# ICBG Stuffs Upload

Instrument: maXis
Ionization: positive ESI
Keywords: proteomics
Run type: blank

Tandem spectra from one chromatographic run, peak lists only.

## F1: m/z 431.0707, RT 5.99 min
126.040;18
133.010;18
134.046;17
147.115;22
149.050;23
167.054;20
191.998;19
209.035;20
214.105;20
256.282;18
260.036;18
261.121;23
267.008;18
268.986;20
269.960;22
274.013;20
282.998;18
311.300;39
311.353;20
326.962;49
327.954;36
344.976;100
346.976;23
391.881;21
402.974;23
428.415;25
429.183;19
429.476;22

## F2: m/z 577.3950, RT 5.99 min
112.049;8
127.040;7
139.032;7
144.071;7
147.064;7
147.103;7
208.173;7
217.995;7
225.131;7
288.096;7
289.140;7
304.112;8
343.127;8
352.035;7
371.147;7
384.843;7
390.933;7
406.212;8
429.929;9
433.014;8
449.028;7
477.012;7
492.801;7
533.035;7
574.128;8
575.400;7
575.450;8
577.394;100

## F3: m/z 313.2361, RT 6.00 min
75.900;17
105.070;16
111.081;18
115.006;15
133.098;18
135.024;16
149.024;19
149.037;19
153.071;18
157.100;17
176.065;22
190.988;20
196.993;16
207.030;39
209.010;63
213.036;17
225.043;100
226.046;26
228.028;17
243.217;18
248.007;18
248.944;17
261.108;16
265.206;18
267.002;20
281.046;18
299.060;24
313.238;36

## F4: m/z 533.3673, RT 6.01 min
92.007;4
107.052;4
136.932;5
172.152;19
172.175;4
173.125;4
179.997;4
209.167;4
227.041;4
237.036;4
237.150;5
304.722;4
318.239;7
321.991;4
330.186;4
340.957;10
344.974;7
366.123;4
370.940;4
373.076;4
388.041;6
438.160;4
446.940;5
447.922;6
462.920;4
479.003;4
511.780;5
533.364;100

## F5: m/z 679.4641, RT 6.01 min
119.107;5
124.084;5
147.069;7
172.150;9
259.113;5
278.206;10
281.106;6
321.238;6
321.993;5
323.178;5
355.135;7
359.344;6
381.275;5
400.394;6
401.004;5
411.112;5
422.334;9
425.672;6
453.958;6
455.113;5
485.995;6
550.319;6
583.000;6
583.033;5
642.662;6
676.394;6
677.055;5
679.459;100

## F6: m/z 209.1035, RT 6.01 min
108.005;40
115.000;26
116.009;29
118.998;31
120.002;25
130.986;28
133.013;35
133.046;25
134.053;30
135.024;50
139.011;32
145.020;30
148.990;35
149.048;51
150.048;60
150.975;31
151.023;100
152.028;43
153.002;36
164.056;31
166.944;28
168.054;29
168.991;35
169.034;41
174.069;40
175.960;34
178.071;26
187.000;26

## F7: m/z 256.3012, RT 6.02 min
107.093;18
110.999;15
130.079;21
132.964;18
150.975;18
151.031;15
159.025;17
159.119;23
168.926;18
169.014;15
169.104;17
171.008;17
172.054;15
179.166;19
190.944;15
202.071;18
204.938;21
206.973;16
216.928;17
217.024;21
219.937;20
228.954;15
234.949;18
239.052;15
240.271;15
243.174;16
243.993;15
256.299;100

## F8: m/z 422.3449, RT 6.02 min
107.049;32
133.058;19
169.037;18
195.024;18
209.101;19
224.997;18
233.787;18
247.028;20
256.225;21
259.053;22
264.092;19
269.304;17
270.241;19
270.954;18
273.050;24
273.994;20
304.160;20
313.015;22
313.219;19
319.095;18
321.993;19
322.143;20
322.306;33
337.104;24
377.125;17
396.104;17
418.934;19
422.345;100

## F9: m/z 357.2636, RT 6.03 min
117.058;10
156.038;12
160.097;10
173.031;10
177.014;10
179.952;11
192.977;16
209.008;13
210.988;18
223.063;16
225.042;47
227.021;42
228.013;10
229.002;18
229.027;12
256.980;12
260.027;10
262.141;10
268.306;11
276.074;11
285.043;12
299.101;11
321.262;11
325.994;23
337.003;11
340.360;12
349.031;14
357.261;100

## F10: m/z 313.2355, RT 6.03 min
116.064;15
118.948;12
121.031;14
131.975;12
144.090;13
153.039;12
168.983;14
170.023;11
175.143;12
185.121;16
195.110;12
196.990;14
199.066;12
207.033;33
209.011;35
210.014;13
223.145;12
225.042;100
226.041;31
227.020;22
232.006;15
233.003;12
237.125;12
267.951;16
284.966;13
289.140;12
299.064;29
309.902;12

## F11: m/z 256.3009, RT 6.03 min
73.059;81
107.864;85
109.103;85
112.135;69
112.922;71
113.096;69
115.056;100
119.083;71
127.018;68
132.078;87
132.964;85
133.017;69
133.049;68
135.165;82
145.056;76
161.136;71
181.071;73
183.070;77
194.980;81
197.085;74
203.013;68
217.986;85
219.036;82
231.086;76
234.927;79
238.840;68
252.960;76
253.875;89

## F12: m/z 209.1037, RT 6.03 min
111.012;23
115.006;22
120.923;29
121.063;24
133.013;35
133.104;23
135.027;25
137.010;57
149.050;27
150.046;26
151.023;100
151.041;35
153.086;30
155.016;32
155.080;24
160.946;28
163.027;22
164.123;22
166.082;25
167.052;22
169.036;49
171.017;42
171.027;24
171.032;42
183.113;25
187.117;24
189.048;24
192.975;23

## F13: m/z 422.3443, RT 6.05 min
58.978;36
106.069;38
111.039;34
122.083;39
123.040;37
145.020;62
157.010;36
197.079;37
201.162;35
211.038;36
215.084;38
221.047;46
231.071;35
238.026;40
245.994;42
276.992;54
281.135;36
306.029;40
309.909;44
321.136;57
322.320;48
331.123;39
339.208;36
352.994;37
368.932;40
377.134;35
392.170;37
422.340;100

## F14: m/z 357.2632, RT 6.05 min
95.084;12
98.066;11
102.043;11
102.091;12
111.121;12
144.092;11
149.045;11
173.798;11
189.021;12
189.045;11
193.016;11
207.033;24
211.033;11
223.060;18
225.049;18
226.043;12
233.240;12
251.107;13
254.252;11
255.951;11
258.279;13
266.999;12
268.975;30
298.269;11
324.980;15
341.049;12
346.047;11
357.258;100

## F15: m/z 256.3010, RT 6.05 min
107.089;6
110.976;7
111.986;7
149.038;6
151.021;7
151.056;9
155.063;6
167.065;6
171.101;7
171.119;6
173.091;6
179.089;8
180.152;7
185.018;6
185.131;6
188.179;7
189.970;6
190.958;7
197.001;7
200.923;7
204.844;6
227.140;6
229.972;6
234.176;6
234.950;6
235.182;9
242.096;6
256.300;100

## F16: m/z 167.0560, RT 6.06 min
47.911;22
87.094;8
114.966;30
115.006;32
115.998;29
132.970;24
133.015;100
135.003;34
135.022;25
146.971;28
149.044;14
151.023;75
151.190;28
152.020;24
153.024;23
158.016;22

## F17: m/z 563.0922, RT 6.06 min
67.038;41
89.889;52
168.141;46
197.051;44
225.040;62
235.188;52
253.027;48
255.172;41
280.037;44
286.109;50
297.898;46
301.092;40
322.239;40
329.197;45
336.051;42
343.790;47
373.868;42
419.000;100
419.178;48
426.070;41
429.113;41
508.985;43
538.899;41
541.117;44
555.893;41
560.121;47
561.364;59
561.386;70

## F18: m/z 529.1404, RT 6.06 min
83.058;14
95.009;13
95.070;14
101.081;13
103.080;14
149.002;14
170.114;13
172.150;100
188.065;13
199.046;13
227.164;14
235.069;16
236.079;14
253.147;15
254.995;13
257.037;13
269.974;14
270.990;15
302.055;14
313.205;13
329.937;13
341.080;14
373.003;17
392.027;15
443.023;14
454.921;14
505.039;17
529.136;15

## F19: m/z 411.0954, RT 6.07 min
121.958;55
128.878;56
151.870;58
157.018;56
163.105;64
172.153;60
192.980;55
196.117;61
203.041;60
205.027;61
208.033;56
224.237;55
229.023;64
232.036;76
267.000;61
285.003;58
291.013;58
305.966;59
320.019;65
329.110;82
339.244;75
343.174;64
363.961;55
379.990;69
381.461;56
391.144;100
405.931;56
408.346;67

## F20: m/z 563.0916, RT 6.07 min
143.013;21
144.066;21
147.067;42
149.047;21
151.114;21
164.112;24
166.069;22
207.033;21
219.171;41
220.982;23
225.038;37
231.019;26
281.022;24
293.048;25
316.012;21
317.162;28
321.238;21
329.959;25
341.262;21
344.004;23
414.100;22
444.036;22
475.770;25
520.158;23
540.659;24
561.371;25
561.411;26
563.091;100

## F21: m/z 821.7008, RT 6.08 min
232.063;4
315.973;4
317.264;4
321.136;5
343.128;5
350.752;4
369.172;4
372.435;4
389.150;4
407.166;4
421.235;16
422.241;6
422.341;100
423.346;31
423.404;6
424.338;19
424.401;5
452.100;4
463.292;4
505.251;4
517.562;4
554.277;5
562.235;5
576.481;4
746.248;4
778.385;4
805.433;4
819.574;5

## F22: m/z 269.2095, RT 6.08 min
105.066;43
123.111;42
127.096;43
132.966;43
153.975;43
170.039;51
174.985;62
191.008;42
194.902;40
207.013;50
208.059;40
208.963;45
211.002;52
215.025;75
222.074;43
226.990;46
227.052;44
229.019;100
230.984;93
238.143;44
238.959;44
251.047;40
251.952;38
265.137;40
265.973;40

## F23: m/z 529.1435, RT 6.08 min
91.969;23
112.994;22
130.107;36
144.078;27
172.148;100
173.152;35
182.199;22
191.104;23
205.061;24
216.018;23
246.181;23
251.167;25
268.989;24
284.017;23
285.008;30
314.064;24
324.986;29
341.041;22
352.087;26
367.177;22
368.114;24
386.733;22
390.970;23
400.147;24
464.294;25
472.181;24
513.296;23
526.322;25

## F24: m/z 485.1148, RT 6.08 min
114.949;84
179.014;100
197.135;88
202.948;84
207.125;95
225.226;95
227.155;84
235.175;94
270.185;84
273.138;88
283.176;80
285.014;80
295.159;95
305.010;78
310.224;92
326.976;91
330.974;78
331.184;80
339.072;98
348.956;94
387.990;98
417.156;88
418.159;81
427.976;83
430.976;91
431.455;80
448.442;89
469.153;81

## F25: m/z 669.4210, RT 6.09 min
125.089;17
178.111;13
186.115;12
199.085;11
200.102;18
281.019;11
288.049;12
315.178;13
341.251;11
352.968;11
355.147;12
360.271;11
379.994;12
384.703;11
406.993;11
418.995;13
422.333;21
425.762;15
427.014;11
460.950;11
474.478;11
569.852;14
581.301;11
583.922;11
633.075;11
665.935;12
666.466;12
669.417;100

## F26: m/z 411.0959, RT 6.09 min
110.953;54
110.976;52
111.083;53
133.053;51
145.063;46
145.087;49
147.084;51
171.999;50
172.150;80
188.977;61
225.020;46
225.041;100
234.143;54
246.050;54
255.064;50
259.158;50
268.982;58
270.235;46
283.016;52
301.059;56
306.038;50
310.904;49
323.136;46
342.006;53
359.219;54
360.260;82
363.957;57
396.302;49

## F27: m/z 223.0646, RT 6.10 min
100.935;14
118.995;20
128.152;13
132.966;14
137.010;16
150.982;14
151.077;15
152.995;13
155.048;14
160.954;12
162.179;13
169.028;22
174.955;13
176.987;13
189.020;15
191.003;97
191.098;15
191.999;13
194.946;13
196.972;20
197.973;18
198.953;14
198.991;23
206.858;13
207.028;35
209.008;100
210.035;15
210.971;13

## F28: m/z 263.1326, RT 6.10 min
113.949;16
133.017;19
149.041;30
151.025;39
160.009;17
161.135;17
164.990;16
171.093;19
172.004;17
189.056;18
190.107;19
191.003;21
193.019;30
194.996;26
201.063;17
202.124;20
206.984;19
207.024;24
207.069;17
209.010;28
210.036;19
211.026;58
213.012;19
225.043;53
225.976;17
227.019;100
228.021;29
230.971;18

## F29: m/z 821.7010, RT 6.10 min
180.058;4
238.772;3
259.129;5
281.142;4
299.056;4
335.197;4
385.658;4
398.065;4
417.275;4
421.231;14
422.339;100
423.344;33
424.336;19
424.391;4
425.356;6
473.067;4
479.046;4
491.767;4
519.033;4
539.915;4
551.247;4
561.825;4
563.877;4
598.367;4
701.538;4
715.107;4
819.039;3
819.517;3

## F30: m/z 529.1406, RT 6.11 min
121.074;13
133.085;13
135.121;12
138.007;13
142.118;12
155.086;14
157.973;13
172.153;100
179.158;13
181.060;13
191.051;13
238.974;12
246.168;14
253.938;14
259.171;14
268.094;13
268.979;21
270.895;13
270.997;19
283.066;12
339.977;14
342.886;14
346.042;14
399.431;14
424.118;13
441.249;13
484.847;14
490.287;15

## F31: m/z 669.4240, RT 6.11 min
107.902;9
131.038;10
155.068;9
156.078;9
250.068;9
265.143;9
268.137;10
269.207;24
271.152;10
331.191;9
340.406;12
359.016;12
359.230;9
395.071;9
402.226;10
404.970;9
422.351;16
435.778;12
436.962;11
461.952;9
481.098;9
532.850;10
544.021;10
586.596;11
665.899;9
667.083;10
667.568;10
669.415;100

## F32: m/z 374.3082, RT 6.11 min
109.101;26
123.049;25
128.088;53
128.997;27
136.918;41
146.100;100
163.021;25
169.063;37
191.093;26
192.983;36
222.062;29
225.044;56
227.032;27
257.969;25
267.998;41
269.986;27
270.278;27
275.186;25
283.259;57
284.257;35
289.201;26
306.972;27
342.214;27
348.024;31
356.295;80
357.300;56
359.044;26
371.277;38

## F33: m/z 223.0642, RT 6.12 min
86.062;14
117.041;14
118.998;38
120.000;14
121.009;14
132.962;15
145.103;15
151.025;25
162.968;39
169.039;15
170.967;15
178.963;21
180.977;23
189.847;17
190.876;18
190.999;99
192.002;37
192.988;15
196.976;49
198.962;22
198.988;24
201.799;15
207.035;51
208.030;48
209.011;100
210.012;19
211.011;17
213.004;14

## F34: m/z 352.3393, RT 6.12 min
98.952;33
107.083;33
125.109;28
136.117;31
138.009;30
147.019;29
169.029;27
193.080;32
195.155;29
195.188;28
197.984;28
202.059;35
211.023;28
213.022;28
223.038;33
223.060;29
225.037;100
227.009;34
232.063;27
262.031;28
263.152;30
280.156;29
284.114;29
303.179;29
306.951;28
309.317;31
342.992;29
345.403;31

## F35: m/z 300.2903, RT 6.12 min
97.074;67
103.054;59
104.067;60
117.075;100
121.065;55
132.089;77
139.950;56
147.086;54
160.127;65
170.148;64
193.013;69
193.223;60
195.021;58
213.125;72
225.042;74
226.032;55
236.904;52
244.086;53
250.968;56
255.004;59
263.010;54
266.997;58
268.991;62
270.980;66
279.062;57
281.049;64
283.032;75
285.016;55

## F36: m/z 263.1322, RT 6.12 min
58.050;17
85.021;18
113.981;22
114.951;20
119.085;19
130.138;18
135.029;18
146.145;20
154.006;19
155.003;19
157.991;19
167.054;17
168.983;18
183.999;18
190.018;22
190.995;58
191.101;21
193.013;48
194.999;21
206.977;33
207.030;20
207.057;19
209.010;59
211.034;36
211.136;17
223.061;28
225.041;22
227.022;100

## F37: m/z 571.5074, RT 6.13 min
103.057;18
121.068;25
145.101;25
149.044;18
224.126;18
227.246;23
252.261;18
268.983;22
270.997;18
305.222;18
340.300;27
341.912;18
399.368;24
399.403;19
460.941;24
489.284;21
504.085;20
509.963;23
520.934;19
530.462;20
533.677;19
534.972;56
535.992;23
536.969;28
537.955;23
552.984;28
568.144;22
571.506;100

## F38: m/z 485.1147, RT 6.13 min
117.073;45
134.062;49
149.043;100
163.016;50
169.047;49
189.097;48
202.135;47
225.110;51
229.008;45
232.991;68
250.030;45
267.003;62
268.260;45
268.976;70
274.115;45
281.099;46
289.989;45
312.227;56
326.965;76
331.010;45
345.008;65
360.185;45
369.054;45
369.123;52
385.089;52
387.993;45
414.303;46
482.825;65

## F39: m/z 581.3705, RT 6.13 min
126.843;9
142.056;8
176.049;8
188.070;9
202.189;9
223.062;9
247.112;10
271.003;10
288.153;9
324.087;8
335.198;8
336.361;9
361.102;9
369.153;9
374.325;10
385.061;9
387.273;10
400.985;16
414.121;9
420.168;9
460.459;9
465.688;9
470.208;9
472.077;9
479.324;9
578.390;10
579.193;9
581.369;100

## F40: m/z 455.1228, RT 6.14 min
121.066;50
127.970;50
131.077;52
149.042;76
161.067;56
161.138;55
172.154;91
173.026;50
192.978;54
213.096;54
228.001;56
231.122;54
234.027;62
239.024;57
245.078;53
259.072;66
266.020;100
269.974;63
270.991;80
274.026;57
282.294;50
287.007;53
303.072;65
307.334;56
340.076;50
344.982;61
385.959;74
416.962;65

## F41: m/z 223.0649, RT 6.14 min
115.005;16
117.024;16
119.020;16
133.011;19
135.029;17
137.016;15
147.033;18
151.024;31
157.060;18
161.906;14
162.975;15
166.965;15
166.991;15
178.967;35
182.968;17
189.021;21
189.954;15
191.000;71
192.097;16
192.973;16
196.975;34
198.982;15
207.033;56
208.035;21
209.011;100
210.011;50
210.038;22
211.033;16

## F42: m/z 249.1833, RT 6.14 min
98.004;42
111.956;38
125.980;44
129.067;39
133.014;68
133.097;50
150.968;40
151.016;43
165.087;39
170.034;48
173.128;41
190.009;39
190.966;52
191.063;61
191.104;44
201.029;42
206.984;61
207.800;44
216.995;47
219.896;45
225.011;47
225.016;45
226.986;41
228.235;39
228.951;48
228.999;100
229.050;44

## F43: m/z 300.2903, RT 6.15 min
102.947;28
105.074;32
147.098;36
148.828;30
152.965;29
191.057;60
193.007;31
210.258;28
216.143;30
223.020;34
223.063;37
227.040;34
228.963;32
240.967;29
244.988;30
247.121;33
248.101;29
249.039;34
260.196;35
266.024;44
267.003;68
268.013;55
268.971;100
281.094;44
282.999;32
283.320;29
285.019;78
298.343;30

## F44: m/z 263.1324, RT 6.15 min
63.988;28
106.067;26
119.000;27
123.982;32
132.966;33
133.014;65
151.020;52
152.025;26
158.113;26
167.055;30
170.215;26
191.002;42
193.013;56
194.016;27
195.000;27
198.987;26
202.028;28
206.987;26
207.072;32
208.030;43
209.011;100
210.010;37
211.025;81
213.009;27
225.038;60
227.024;90
228.025;27
230.926;26

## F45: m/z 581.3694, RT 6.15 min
80.987;76
97.101;72
143.039;74
155.063;100
167.066;72
172.153;67
185.112;76
187.006;65
190.947;69
225.043;69
227.042;71
239.159;67
243.146;87
244.120;71
252.268;67
283.997;77
312.122;82
326.975;95
365.278;78
386.968;67
395.000;86
402.952;69
410.140;67
415.040;77
416.110;74
447.003;74
512.315;68
577.620;67

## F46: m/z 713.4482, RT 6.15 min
121.079;7
205.109;7
206.976;7
220.087;7
235.026;8
236.057;8
265.188;7
294.005;7
294.173;7
313.228;7
318.242;9
319.166;7
329.118;9
343.118;11
375.186;9
391.129;8
422.339;13
427.734;8
434.971;7
452.853;8
470.187;7
530.796;7
594.957;7
672.226;8
694.530;8
695.437;8
710.476;8
713.441;100

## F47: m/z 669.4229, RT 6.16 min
94.063;82
133.081;85
135.003;79
171.058;76
172.143;79
189.154;79
208.139;81
279.112;81
283.150;94
297.195;88
301.137;79
342.122;84
352.994;76
361.253;81
369.283;82
371.702;85
372.220;76
419.219;85
424.340;91
426.702;99
431.016;100
448.261;84
463.262;90
485.929;76
497.863;91
507.537;84
652.402;85
666.415;90

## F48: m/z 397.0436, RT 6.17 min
102.071;5
103.057;5
121.070;4
128.087;7
131.092;5
141.004;3
146.100;9
148.114;7
149.102;5
170.137;5
172.152;62
197.104;3
200.942;4
240.043;4
253.016;4
266.996;4
269.014;4
270.986;5
271.031;5
277.845;3
283.032;5
285.008;4
296.294;6
324.982;5
337.177;3
340.302;5
382.349;100
383.355;7

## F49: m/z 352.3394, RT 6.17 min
63.026;29
99.064;27
121.033;46
122.034;34
124.075;27
132.958;29
149.058;29
150.060;39
150.092;29
162.101;27
164.120;26
165.985;27
166.975;25
167.016;28
169.995;31
187.931;27
195.964;33
200.111;31
205.018;27
225.046;100
228.806;28
271.069;27
271.144;33
277.103;30
298.943;27
306.001;27
310.252;33
324.941;38

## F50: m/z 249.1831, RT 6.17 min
114.953;52
119.059;46
121.029;49
122.032;58
128.989;54
130.988;53
143.044;50
143.982;48
149.061;54
163.006;49
192.980;46
195.066;50
199.111;55
200.128;49
203.075;46
207.010;53
212.917;46
213.004;100
216.009;54
220.061;52
223.014;67
225.032;56
225.946;46
234.021;59
235.127;60
239.070;48
244.002;48
245.072;53

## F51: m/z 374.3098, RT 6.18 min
86.103;23
100.060;29
118.066;26
123.034;21
146.098;100
147.987;24
172.151;23
195.997;23
205.126;21
223.064;32
225.041;26
233.939;23
250.975;23
253.998;28
270.999;29
283.262;43
284.943;21
285.057;25
287.012;21
323.067;24
324.986;31
337.178;24
341.021;23
356.296;79
357.232;22
357.299;32
372.335;24
372.357;33
